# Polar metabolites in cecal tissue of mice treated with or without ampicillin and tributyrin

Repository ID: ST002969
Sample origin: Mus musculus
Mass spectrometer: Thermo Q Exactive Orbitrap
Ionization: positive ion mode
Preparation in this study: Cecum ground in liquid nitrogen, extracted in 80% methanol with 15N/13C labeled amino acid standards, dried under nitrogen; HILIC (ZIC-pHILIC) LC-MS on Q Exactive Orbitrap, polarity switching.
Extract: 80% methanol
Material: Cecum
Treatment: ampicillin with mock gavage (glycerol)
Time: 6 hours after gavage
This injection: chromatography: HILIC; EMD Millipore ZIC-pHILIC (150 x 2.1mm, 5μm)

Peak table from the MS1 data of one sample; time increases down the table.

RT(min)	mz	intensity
5.61	525.301	1.1e5
5.64	238.107	8.0e4
5.64	174.112	6.0e4
5.64	121.051	4.7e4
5.67	128.107	6.4e4
5.67	524.298	3.9e5
5.67	555.292	3.3e5
5.67	573.303	2.7e5
5.67	865.406	4.2e4
5.70	482.284	6.6e4
5.70	482.272	5.7e4
5.73	362.253	1.0e5
5.73	274.201	5.3e4
5.73	522.282	7.5e4
5.76	72.981	8.0e4
5.76	324.137	7.4e4
5.76	619.361	8.3e4
5.76	536.325	6.4e4
5.76	686.404	5.2e4
5.76	727.386	4.8e4
5.79	184.133	1.1e5
5.79	202.144	8.5e4
5.79	234.116	4.4e4
5.80	583.351	1.6e5
5.80	612.228	5.2e4
5.80	531.309	5.0e4
5.82	255.065	1.0e5
5.82	256.263	5.7e4
5.82	313.175	5.5e4
5.82	186.076	5.0e4
5.82	164.092	4.6e4
5.83	554.254	1.4e5
5.83	475.325	4.7e4
5.86	538.280	2.3e5
5.86	767.456	1.9e5
5.89	581.336	1.5e5
5.91	100.075	5.6e5
5.91	275.142	2.2e5
5.91	162.058	2.1e5
5.91	145.097	8.4e4
5.91	186.112	6.4e4
5.91	58.065	4.6e4
5.91	279.149	4.4e4
5.94	122.027	5.5e5
5.94	218.084	3.5e5
5.94	97.065	2.5e5
5.94	332.243	9.8e4
5.94	256.165	8.6e4
5.94	248.131	8.5e4
5.94	142.086	7.3e4
5.94	237.123	6.9e4
5.94	174.149	6.8e4
5.94	228.123	5.3e4
5.94	206.048	5.2e4
5.94	225.062	5.1e4
5.95	804.550	7.7e4
5.97	234.077	2.3e5
5.98	555.321	3.5e5
5.98	754.536	5.9e4
5.98	796.524	5.6e4
5.98	798.537	5.6e4
6.01	126.034	7.0e4
6.01	833.587	5.9e4
6.04	127.039	4.7e4
6.04	567.404	1.5e5
6.04	519.113	8.2e4
6.04	725.425	5.7e4
6.04	580.341	4.7e4
6.07	240.142	1.7e5
6.07	352.152	1.2e5
6.07	367.011	8.5e4
6.07	120.065	4.8e4
6.07	743.435	9.6e4
6.07	761.447	6.3e4
6.10	174.022	1.8e5
6.10	72.981	1.2e5
6.10	314.180	1.0e5
6.10	261.121	8.0e4
6.10	58.065	5.8e4
6.10	600.372	6.6e4
6.10	602.382	4.6e4
6.13	87.100	5.3e4
6.14	481.399	1.5e5
6.14	584.374	5.5e4
6.16	158.098	1.1e5
6.19	118.122	1.8e5
6.19	151.109	1.2e5
6.19	222.079	8.9e4
6.19	176.128	8.5e4
6.19	278.222	7.6e4
6.19	204.087	5.2e4
6.19	230.248	5.1e4
6.19	196.080	4.6e4
6.19	176.109	4.5e4
6.19	193.123	4.5e4
6.20	798.470	2.7e5
6.23	300.120	1.0e5
6.23	200.164	5.5e4
6.23	277.095	5.0e4
6.23	332.185	4.8e4
